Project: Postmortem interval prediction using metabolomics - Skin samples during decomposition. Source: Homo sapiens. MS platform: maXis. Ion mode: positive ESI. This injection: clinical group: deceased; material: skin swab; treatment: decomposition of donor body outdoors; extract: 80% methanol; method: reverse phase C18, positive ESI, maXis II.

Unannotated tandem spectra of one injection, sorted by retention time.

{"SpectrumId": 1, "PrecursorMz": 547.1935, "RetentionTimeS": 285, "mzs": [337.102, 338.099, 233.079, 261.101, 337.057, 545.328, 355.203, 511.286, 373.188, 338.052, 335.194, 326.153, 529.268, 155.015, 275.188, 259.140, 184.124, 351.235, 139.074, 229.141, 509.237, 373.218, 161.003, 277.177, 341.200, 541.314, 199.148, 417.106, 169.112, 289.124, 105.031, 262.111, 334.193, 356.011, 254.169, 387.224], "intensities": [100, 18, 13, 8, 7, 7, 6, 5, 5, 5, 4, 4, 4, 4, 4, 4, 4, 4, 4, 4, 4, 4, 4, 4, 4, 4, 4, 4, 3, 3, 3, 3, 3, 3, 3, 3]}

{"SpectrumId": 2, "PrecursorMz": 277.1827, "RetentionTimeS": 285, "mzs": [277.181, 178.081, 275.278, 219.057, 167.016, 130.078, 221.070, 260.136, 180.112, 205.080, 243.217, 261.189, 173.145, 260.839, 191.092, 233.158, 178.159], "intensities": [100, 11, 11, 10, 9, 8, 8, 8, 8, 7, 7, 7, 6, 6, 4, 3, 3]}

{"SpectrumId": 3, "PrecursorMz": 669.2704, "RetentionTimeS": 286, "mzs": [669.275, 337.106, 549.244, 353.195, 353.235, 609.242, 353.111, 167.110, 365.138, 181.104, 391.210, 314.210, 309.132, 369.115, 396.254, 271.169, 422.241, 467.319, 171.105, 311.145, 393.029, 431.676, 667.251, 389.345, 241.088, 324.146, 361.113, 529.788, 357.122, 169.107, 291.140, 98.072, 234.229, 157.065, 223.134, 300.071], "intensities": [100, 42, 29, 16, 16, 16, 16, 15, 13, 12, 12, 12, 12, 12, 11, 11, 11, 11, 11, 11, 11, 11, 11, 10, 10, 10, 10, 10, 10, 10, 10, 9, 9, 9, 9, 9]}

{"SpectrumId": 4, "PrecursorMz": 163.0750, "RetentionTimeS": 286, "mzs": [105.035, 163.073, 127.074, 104.513], "intensities": [100, 55, 12, 2]}

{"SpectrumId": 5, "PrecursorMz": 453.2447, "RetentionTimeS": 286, "mzs": [453.242, 451.272, 227.125, 149.055, 211.118, 255.144, 237.111, 105.033, 228.098, 397.996, 205.130, 274.140, 262.150, 235.154, 269.134, 264.196, 249.110, 197.050, 221.126, 163.105, 233.085, 433.254, 198.046, 435.249, 437.301, 298.218, 213.146, 259.178, 302.177, 353.209, 359.204, 227.087, 275.207, 280.133, 319.188, 435.319], "intensities": [100, 12, 9, 8, 7, 7, 7, 7, 7, 6, 6, 6, 6, 6, 6, 6, 6, 5, 5, 5, 5, 5, 5, 5, 5, 4, 4, 4, 4, 4, 4, 4, 4, 4, 4, 4]}

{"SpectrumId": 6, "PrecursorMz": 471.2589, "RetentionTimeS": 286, "mzs": [227.129, 453.247, 245.143, 261.108, 283.154, 233.077, 261.079, 163.114, 469.218, 337.117, 171.034, 454.254, 455.350, 206.111, 469.153, 468.224, 454.184, 455.277, 453.999, 468.367, 161.092, 189.104, 227.025, 261.002, 157.080, 163.060, 298.170, 141.008, 469.322, 95.087, 262.127, 340.236, 453.334, 177.108, 228.114, 247.154], "intensities": [100, 86, 75, 68, 20, 20, 19, 17, 15, 15, 14, 14, 13, 13, 12, 12, 12, 11, 11, 11, 10, 10, 10, 10, 10, 9, 9, 9, 9, 9, 9, 9, 9, 9, 9, 9]}

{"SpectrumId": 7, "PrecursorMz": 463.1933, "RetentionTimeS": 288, "mzs": [463.192, 347.104, 461.200, 238.098, 461.265, 262.091, 183.058, 348.097, 243.076, 255.157, 153.096, 163.146, 203.119, 247.144, 350.121, 181.125, 460.286, 164.097, 309.133, 201.170, 244.992, 445.205, 259.164, 260.234, 316.213, 322.103, 276.181, 143.104, 149.056, 181.085, 246.133, 161.070, 264.035, 275.157, 374.251, 211.148], "intensities": [100, 11, 8, 7, 7, 6, 6, 6, 6, 5, 5, 5, 5, 5, 5, 5, 5, 5, 5, 5, 4, 4, 4, 4, 4, 4, 4, 4, 4, 4, 4, 4, 4, 4, 4, 4]}

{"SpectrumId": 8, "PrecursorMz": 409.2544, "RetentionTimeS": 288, "mzs": [409.250, 407.234, 393.268, 275.127, 285.073, 171.122, 301.082, 163.079, 373.221, 390.208, 313.154, 205.079, 271.136, 323.202, 372.217, 131.063, 166.093, 233.053, 389.266, 335.132, 212.091, 299.067, 347.171, 348.199, 189.094, 189.111, 275.161, 291.182, 166.074, 201.068, 383.159, 349.145, 117.090, 293.122, 309.207, 235.123], "intensities": [100, 12, 10, 9, 9, 8, 8, 8, 8, 8, 8, 8, 8, 7, 7, 7, 7, 7, 7, 7, 6, 6, 6, 6, 6, 6, 6, 6, 6, 6, 6, 6, 5, 5, 5, 5]}

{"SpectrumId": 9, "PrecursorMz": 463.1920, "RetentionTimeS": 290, "mzs": [463.189, 227.130, 443.236, 347.106, 243.086, 461.342, 461.300, 461.234, 233.078, 183.119, 444.253, 229.113, 444.271, 189.112, 425.263, 152.108, 175.083, 349.184, 308.161, 324.186, 416.126, 93.069, 241.083, 127.077, 219.133, 163.042, 295.154, 425.189, 460.325, 351.134, 273.153, 377.245, 100.088, 317.183, 183.085, 397.248], "intensities": [100, 20, 18, 16, 13, 13, 12, 11, 11, 9, 8, 8, 8, 8, 8, 8, 8, 7, 7, 7, 7, 7, 7, 6, 6, 6, 6, 6, 6, 6, 6, 6, 6, 6, 6, 6]}

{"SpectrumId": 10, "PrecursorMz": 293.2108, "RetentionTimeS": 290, "mzs": [275.196, 163.110, 177.160, 276.139, 167.099, 197.074, 178.123, 259.111, 105.030, 274.180, 189.105, 191.145, 143.105, 224.118, 291.228, 107.089, 95.052, 159.087, 141.098, 256.109, 145.102, 151.094, 203.050, 259.179, 167.123, 257.153, 186.145, 176.154, 247.198, 277.208, 276.205, 264.074, 209.103, 291.193, 232.170], "intensities": [100, 46, 34, 29, 29, 28, 25, 25, 24, 24, 23, 23, 22, 22, 22, 21, 20, 20, 19, 19, 17, 17, 17, 17, 17, 17, 16, 16, 14, 14, 13, 11, 11, 9, 5]}

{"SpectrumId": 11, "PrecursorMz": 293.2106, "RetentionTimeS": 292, "mzs": [177.169, 135.084, 277.223, 280.231, 275.202, 221.200, 258.187, 266.079, 247.212, 141.087, 161.142, 259.204, 125.088, 199.092, 195.134, 123.076, 211.106, 263.199, 97.070, 117.074, 118.067, 119.065, 135.109, 144.090, 275.006, 120.080, 223.128, 251.209, 197.117, 228.176, 95.084, 177.122, 274.171, 143.076, 277.174, 171.106], "intensities": [100, 66, 61, 61, 58, 57, 55, 55, 54, 53, 52, 52, 49, 49, 46, 45, 45, 44, 44, 43, 43, 42, 42, 42, 42, 41, 41, 41, 40, 40, 39, 39, 37, 36, 35, 34]}

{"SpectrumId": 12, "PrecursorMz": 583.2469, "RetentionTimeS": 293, "mzs": [337.103, 338.120, 337.228, 335.209, 261.117, 339.114, 349.661, 95.022, 581.352, 269.126, 267.153, 385.187, 240.111, 290.175, 334.188, 298.136, 213.105, 236.061, 270.136, 551.413, 128.041, 163.078, 333.189, 175.086, 99.077, 261.171, 309.176, 201.115, 297.244, 156.098, 199.072, 476.137, 225.107, 432.188, 580.310, 227.110], "intensities": [100, 16, 11, 9, 8, 7, 7, 7, 6, 6, 6, 6, 5, 5, 5, 5, 5, 5, 5, 5, 5, 5, 5, 5, 5, 5, 5, 4, 4, 4, 4, 4, 4, 4, 4, 4]}

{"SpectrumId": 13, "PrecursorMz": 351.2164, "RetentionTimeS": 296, "mzs": [349.184, 161.134, 163.071, 259.198, 123.118, 201.136, 151.088, 277.169, 97.101, 83.087, 175.150, 258.160, 277.223, 239.166, 91.056, 318.173, 153.127, 147.106, 149.133, 267.243, 205.192, 93.069, 139.067, 317.196, 181.155, 275.200, 111.082, 261.160, 321.161, 193.113, 291.157, 333.293, 211.085, 175.136, 109.067, 314.158], "intensities": [100, 86, 78, 67, 62, 59, 58, 55, 54, 52, 52, 52, 49, 49, 48, 48, 46, 43, 41, 38, 38, 37, 37, 37, 36, 36, 36, 36, 36, 35, 35, 35, 33, 33, 32, 31]}

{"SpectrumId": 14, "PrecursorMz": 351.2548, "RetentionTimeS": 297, "mzs": [349.198, 332.223, 333.181, 95.085, 261.168, 349.071, 151.113, 164.112, 237.038, 243.181, 164.071, 251.169, 261.219, 175.143, 230.098, 181.124, 190.158, 221.109, 122.099, 279.234, 163.076, 227.198, 249.213, 105.040, 260.298, 317.210, 331.190, 334.247, 315.208, 234.146, 305.268, 251.126, 259.206, 196.061, 291.198, 265.816], "intensities": [100, 64, 54, 46, 46, 41, 38, 37, 36, 35, 34, 34, 33, 33, 33, 32, 31, 31, 30, 30, 29, 29, 29, 28, 27, 27, 27, 25, 25, 24, 24, 24, 23, 22, 22, 20]}

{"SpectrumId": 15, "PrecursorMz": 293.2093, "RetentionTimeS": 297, "mzs": [275.206, 293.206, 189.116, 177.127, 189.090, 159.101, 257.195, 230.202, 191.082, 119.082, 257.153, 187.072, 145.105, 178.124, 121.097, 204.143, 99.081, 151.101, 277.206, 183.121, 81.070, 247.213, 133.080, 167.067, 229.983, 233.074, 276.116, 162.051, 193.159, 175.102, 276.208, 123.041, 227.190, 267.047, 109.054, 153.110], "intensities": [100, 78, 44, 35, 33, 28, 28, 27, 27, 25, 25, 24, 24, 24, 23, 23, 22, 21, 21, 21, 20, 19, 19, 19, 18, 18, 18, 17, 17, 17, 17, 16, 16, 16, 16, 16]}

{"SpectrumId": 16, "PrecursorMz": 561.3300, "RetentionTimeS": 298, "mzs": [561.335, 227.121, 543.334, 157.083, 387.244, 213.121, 373.221, 189.109, 559.327, 370.233, 401.220, 355.205, 338.110, 231.128, 415.232, 525.283, 358.218, 245.054, 374.227, 233.084, 245.134, 351.191, 543.291, 291.146, 246.138, 402.216, 337.083, 398.183, 287.208, 525.160, 183.142, 471.264, 127.061, 369.233, 351.788, 525.316], "intensities": [100, 93, 75, 74, 66, 64, 61, 60, 58, 57, 56, 52, 50, 46, 44, 44, 43, 42, 38, 35, 32, 31, 30, 30, 29, 28, 28, 27, 26, 26, 25, 25, 24, 24, 24, 24]}

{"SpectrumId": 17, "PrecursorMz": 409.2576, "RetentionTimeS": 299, "mzs": [409.257, 407.204, 385.205, 117.070, 271.207, 407.280, 283.141, 153.066, 125.139, 393.289, 241.050, 407.181, 279.163, 179.173, 199.008, 131.072, 233.013, 391.185, 129.050, 163.106, 159.103, 407.238, 101.064, 261.011, 321.243, 366.172, 373.243, 375.287, 390.265, 163.060, 216.082, 294.218, 249.122, 394.286, 89.066, 305.200], "intensities": [100, 26, 22, 19, 19, 19, 18, 18, 18, 18, 16, 16, 15, 15, 15, 15, 15, 14, 14, 14, 14, 14, 13, 13, 13, 13, 13, 12, 12, 12, 12, 12, 12, 11, 11, 11]}

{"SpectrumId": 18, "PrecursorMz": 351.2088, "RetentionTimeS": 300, "mzs": [349.193, 179.145, 150.121, 151.114, 228.069, 177.151, 119.089, 135.120, 281.162, 189.124, 169.127, 269.186, 335.224, 99.076, 271.132, 277.217, 150.056, 177.083, 201.097, 225.142, 224.114, 314.230, 185.120, 117.029, 149.059, 199.063, 292.098, 292.221, 334.207, 239.195, 175.098, 187.142, 268.031, 311.190, 317.214, 227.132], "intensities": [100, 86, 74, 68, 68, 66, 65, 63, 62, 59, 56, 53, 53, 52, 52, 52, 47, 46, 45, 45, 44, 43, 42, 40, 39, 39, 38, 36, 36, 35, 34, 33, 32, 26, 25, 25]}

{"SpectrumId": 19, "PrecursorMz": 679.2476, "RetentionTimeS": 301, "mzs": [365.135, 337.103, 366.140, 335.210, 338.103, 365.231, 677.413, 677.366, 676.273, 393.261, 365.049, 315.179, 366.208, 198.121, 445.191, 367.111, 640.421, 339.172, 361.226, 525.121, 439.197, 198.139, 273.099, 367.144, 274.187, 338.032, 394.216, 546.355, 205.124, 347.139, 409.254, 206.017, 333.203, 243.102, 373.222, 233.151], "intensities": [100, 51, 25, 9, 7, 6, 4, 4, 4, 3, 3, 3, 3, 3, 3, 3, 3, 3, 3, 3, 3, 3, 3, 3, 3, 3, 3, 3, 3, 2, 2, 2, 2, 2, 2, 2]}

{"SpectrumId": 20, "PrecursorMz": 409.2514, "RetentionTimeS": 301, "mzs": [409.256, 407.191, 233.094, 407.238, 195.101, 164.104, 149.079, 197.147, 372.228, 117.082, 363.224, 394.254, 355.222, 125.135, 317.166, 347.208, 369.241, 378.259, 351.140, 356.288, 365.132, 161.132, 364.192, 212.174, 264.173, 133.027, 316.236, 361.063, 339.215, 281.234, 299.155, 119.082, 371.185, 263.118, 277.217, 293.159], "intensities": [100, 9, 7, 7, 7, 6, 5, 5, 5, 5, 5, 5, 5, 4, 4, 4, 4, 4, 4, 4, 4, 4, 4, 4, 4, 4, 4, 4, 3, 3, 3, 3, 3, 3, 3, 3]}

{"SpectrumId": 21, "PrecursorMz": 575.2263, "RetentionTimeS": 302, "mzs": [337.100, 261.107, 365.131, 338.106, 366.137, 233.072, 335.217, 262.116, 227.132, 339.158, 555.317, 229.077, 189.107, 349.195, 297.215, 229.020, 352.223, 266.194, 367.152, 548.166, 365.029, 530.309, 569.778, 265.030, 215.099, 263.158, 559.352, 337.200, 495.017, 229.052, 311.186, 339.082, 573.338, 540.341, 293.131, 338.071], "intensities": [100, 60, 38, 20, 19, 18, 14, 12, 9, 8, 8, 7, 7, 7, 6, 6, 6, 6, 5, 5, 5, 5, 5, 5, 5, 5, 5, 4, 4, 4, 4, 4, 4, 4, 4, 4]}

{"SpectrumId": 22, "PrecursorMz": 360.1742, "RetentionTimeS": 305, "mzs": [163.075, 195.110, 201.132, 105.028, 111.047, 163.114, 161.086, 164.071, 343.213, 154.135, 323.233, 121.090, 153.056, 107.051, 341.214, 346.049, 212.120, 204.135, 241.137, 287.149, 325.132, 96.046, 340.216, 179.066, 327.230, 324.215, 192.120, 243.171, 279.186, 203.136, 180.064, 281.235, 319.073, 277.204, 317.110, 278.177], "intensities": [100, 18, 16, 15, 15, 14, 13, 12, 12, 12, 12, 11, 11, 11, 11, 10, 10, 9, 9, 9, 8, 8, 8, 8, 8, 8, 7, 7, 7, 7, 7, 7, 7, 6, 6, 6]}

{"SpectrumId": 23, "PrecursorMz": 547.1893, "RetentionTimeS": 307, "mzs": [337.101, 338.101, 335.221, 545.342, 233.083, 337.018, 545.301, 545.222, 545.253, 204.114, 366.673, 159.806, 205.124, 367.146, 273.100, 303.106, 336.944, 330.199, 335.177, 229.101, 249.096, 403.221, 160.925, 325.225, 353.221, 509.361, 527.296, 539.293, 339.107, 117.095, 201.126, 505.340, 528.353, 98.066, 542.477, 297.073], "intensities": [100, 24, 19, 16, 10, 8, 8, 8, 7, 7, 6, 6, 6, 6, 6, 6, 6, 5, 5, 5, 5, 5, 5, 5, 5, 5, 5, 5, 5, 4, 4, 4, 4, 4, 4, 4]}

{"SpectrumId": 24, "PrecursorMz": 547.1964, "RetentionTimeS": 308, "mzs": [337.106, 338.107, 233.066, 545.341, 161.093, 335.224, 335.209, 208.168, 205.077, 234.090, 545.281, 199.115, 98.070, 262.115, 337.223, 454.271, 170.085, 363.153, 388.215, 368.189, 150.061, 505.281, 218.767, 367.205, 245.190, 372.220, 374.224, 375.148, 407.249, 209.048, 338.053, 467.290, 181.042, 205.194, 277.154, 307.084], "intensities": [100, 21, 19, 15, 9, 7, 7, 6, 6, 6, 5, 5, 5, 5, 5, 4, 4, 4, 4, 4, 4, 4, 4, 4, 4, 4, 4, 4, 4, 3, 3, 3, 3, 3, 3, 3]}

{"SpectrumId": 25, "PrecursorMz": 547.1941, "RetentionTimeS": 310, "mzs": [337.101, 338.101, 233.079, 545.313, 189.110, 309.235, 261.104, 321.208, 301.205, 163.150, 527.323, 358.043, 285.099, 265.152, 117.079, 387.237, 163.058, 227.061, 451.326, 373.230, 528.301, 95.083, 275.194, 173.136, 184.087, 356.183, 339.253, 307.120, 338.028, 365.130, 249.186, 162.141, 227.088, 266.918, 301.145, 490.294], "intensities": [100, 31, 24, 13, 10, 8, 7, 6, 6, 6, 6, 6, 5, 5, 5, 5, 5, 5, 5, 5, 5, 4, 4, 4, 4, 4, 4, 4, 4, 4, 4, 4, 4, 4, 4, 4]}

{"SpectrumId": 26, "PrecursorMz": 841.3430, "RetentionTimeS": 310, "mzs": [841.347, 279.167, 209.133, 781.306, 169.096, 482.179, 781.360, 499.311, 441.191, 580.228, 255.164, 722.298, 96.087, 177.102, 373.174, 399.219, 661.283, 231.089, 421.184, 782.323, 227.028, 339.135, 449.297, 226.145, 244.143, 484.338, 309.165, 315.154, 355.202, 356.242, 393.251, 271.167, 389.161, 101.042, 178.093, 438.984], "intensities": [100, 22, 17, 13, 13, 13, 11, 11, 11, 10, 10, 10, 10, 10, 10, 9, 9, 9, 9, 9, 9, 9, 9, 9, 9, 9, 8, 8, 8, 8, 8, 8, 8, 8, 8, 8]}

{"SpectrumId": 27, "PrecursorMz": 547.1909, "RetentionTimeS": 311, "mzs": [337.100, 338.109, 233.089, 227.132, 233.062, 545.328, 544.283, 335.210, 545.274, 448.210, 235.066, 337.239, 163.108, 177.105, 221.153, 307.171, 428.244, 324.165, 263.179, 149.097, 329.215, 181.122, 225.150, 365.127, 196.808, 242.143, 303.100, 339.191, 355.245, 119.090, 217.136, 247.165, 166.930, 263.086, 527.281, 215.053], "intensities": [100, 28, 11, 10, 10, 9, 9, 7, 6, 6, 5, 5, 5, 5, 5, 5, 5, 5, 5, 5, 5, 5, 5, 5, 5, 5, 5, 5, 4, 4, 4, 4, 4, 4, 4, 4]}

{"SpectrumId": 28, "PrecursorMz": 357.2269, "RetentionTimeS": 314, "mzs": [163.077, 179.068, 357.227, 121.031, 189.122, 297.243, 355.254, 208.140, 165.102, 169.119, 175.092, 167.099, 177.136, 243.149, 285.161, 125.102, 97.103, 154.094, 187.082, 189.077, 197.123, 196.090, 355.298, 186.125, 340.221, 290.273, 297.119, 179.144, 321.136, 281.185, 355.207, 327.299, 179.896, 224.130, 179.004, 326.331], "intensities": [100, 88, 53, 52, 23, 22, 17, 16, 15, 15, 15, 15, 15, 14, 14, 13, 13, 13, 13, 11, 11, 11, 10, 10, 9, 9, 8, 7, 7, 6, 6, 5, 5, 5, 4, 3]}

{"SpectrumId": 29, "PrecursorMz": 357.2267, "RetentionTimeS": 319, "mzs": [163.072, 179.069, 105.033, 179.106, 321.246, 355.272, 260.081, 333.042, 167.111, 197.108, 225.028, 169.125, 283.015, 313.131, 244.109, 264.151, 341.241, 106.028, 339.191, 351.092, 217.204, 95.082, 276.069, 339.253, 121.018, 105.009, 315.166, 338.276, 344.154, 320.148, 321.194, 255.181, 295.057, 122.030, 319.191, 340.204], "intensities": [100, 99, 98, 24, 24, 21, 20, 20, 19, 19, 18, 18, 18, 18, 17, 17, 17, 17, 17, 17, 16, 16, 16, 16, 16, 15, 15, 15, 15, 14, 14, 13, 13, 12, 11, 10]}

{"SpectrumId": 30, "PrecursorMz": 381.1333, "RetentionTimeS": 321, "mzs": [381.138, 164.095, 364.236, 192.141, 95.087, 290.203, 261.105, 379.206, 165.117, 379.243, 164.074, 111.077, 113.059, 295.161, 170.089, 331.193, 351.183, 95.072, 242.141, 323.124, 142.029, 213.139, 195.127, 225.150, 363.225, 85.088, 189.116, 201.107, 245.140, 345.184, 364.293, 286.186, 365.774, 265.256, 230.163, 345.216], "intensities": [100, 55, 36, 35, 24, 23, 23, 22, 21, 21, 19, 18, 18, 17, 16, 16, 16, 15, 15, 15, 15, 15, 14, 14, 14, 14, 12, 12, 12, 12, 12, 11, 10, 10, 9, 9]}

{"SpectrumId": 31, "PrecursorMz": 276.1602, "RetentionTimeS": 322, "mzs": [105.036, 135.107, 105.000, 257.251, 123.120, 164.114, 259.228, 160.977, 154.123, 232.186, 163.136, 181.078, 274.283, 154.083, 217.157, 243.151, 145.106], "intensities": [100, 41, 35, 32, 27, 25, 22, 20, 20, 20, 18, 18, 16, 14, 14, 11, 7]}

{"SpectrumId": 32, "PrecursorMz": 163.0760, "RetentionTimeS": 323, "mzs": [163.076, 105.034], "intensities": [100, 35]}

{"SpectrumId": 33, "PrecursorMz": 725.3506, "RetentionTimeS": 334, "mzs": [411.239, 723.456, 337.105, 708.390, 412.213, 548.361, 409.221, 338.107, 285.125, 245.130, 350.203, 335.197, 505.274, 371.204, 261.227, 451.340, 570.305, 592.311, 184.038, 278.124, 353.114, 394.280, 181.106, 253.153, 661.401, 179.189, 318.165, 353.152, 491.056, 353.262, 391.239, 405.340, 414.263, 373.232, 405.194, 288.113], "intensities": [100, 83, 61, 39, 31, 30, 28, 28, 27, 27, 27, 26, 26, 26, 25, 25, 25, 24, 23, 23, 23, 23, 23, 23, 23, 22, 22, 22, 22, 21, 21, 21, 21, 20, 20, 20]}

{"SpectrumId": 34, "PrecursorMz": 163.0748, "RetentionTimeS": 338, "mzs": [163.076, 105.035], "intensities": [100, 73]}

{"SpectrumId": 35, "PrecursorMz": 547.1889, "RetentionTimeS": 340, "mzs": [337.106, 233.081, 545.332, 545.181, 338.113, 545.285, 337.215, 544.328, 337.016, 245.145, 261.107, 388.740, 337.244, 532.277, 227.130, 320.243, 511.353, 388.254, 183.939, 357.207, 487.341, 233.137, 289.195, 193.098, 279.139, 319.162, 319.235, 339.106, 237.142, 492.225, 135.098, 166.076, 199.120, 224.150, 510.334, 315.146], "intensities": [100, 24, 15, 14, 11, 7, 7, 6, 5, 5, 5, 5, 4, 4, 4, 4, 4, 4, 4, 4, 4, 3, 3, 3, 3, 3, 3, 3, 3, 3, 3, 3, 3, 3, 3, 3]}

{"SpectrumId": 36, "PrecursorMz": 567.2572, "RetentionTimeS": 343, "mzs": [337.102, 565.340, 338.116, 564.361, 449.273, 337.030, 419.238, 211.117, 277.221, 251.120, 553.329, 476.111, 397.249, 305.212, 237.197, 237.155, 351.086, 252.129, 338.073, 171.116, 295.142, 338.000, 297.201, 385.200, 315.212, 565.304, 207.133, 266.134, 276.973, 184.078, 266.265, 335.201, 355.161, 257.248, 267.157, 422.222], "intensities": [100, 13, 12, 9, 8, 8, 8, 7, 7, 7, 7, 6, 6, 6, 6, 5, 5, 5, 5, 5, 5, 5, 5, 5, 5, 5, 5, 5, 5, 5, 5, 5, 5, 5, 5, 5]}

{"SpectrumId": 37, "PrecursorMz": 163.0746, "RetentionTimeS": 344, "mzs": [163.073, 119.049, 105.034], "intensities": [100, 18, 15]}

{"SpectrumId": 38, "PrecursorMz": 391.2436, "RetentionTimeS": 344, "mzs": [391.239, 163.077, 163.049, 171.122, 203.130, 312.179, 105.037, 251.156, 178.995, 231.170, 134.097, 209.158, 149.055, 240.013, 281.198, 163.118, 249.170, 389.231, 389.256, 95.089, 385.863, 113.122, 203.147, 356.149, 201.131, 267.028, 349.178, 271.152, 277.001, 386.152, 329.100, 351.124, 195.126, 389.184, 342.068, 355.260], "intensities": [100, 11, 10, 8, 7, 7, 7, 6, 6, 6, 6, 6, 6, 5, 5, 5, 5, 5, 5, 5, 5, 4, 4, 4, 4, 4, 4, 4, 4, 4, 4, 4, 4, 4, 4, 4]}

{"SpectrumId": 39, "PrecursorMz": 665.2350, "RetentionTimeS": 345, "mzs": [351.119, 337.102, 338.108, 352.124, 335.125], "intensities": [100, 72, 22, 18, 2]}

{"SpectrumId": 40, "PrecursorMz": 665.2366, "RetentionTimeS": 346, "mzs": [351.118, 337.103, 352.120, 338.108, 353.124, 663.429, 335.228, 353.078], "intensities": [100, 86, 21, 17, 3, 3, 3, 2]}
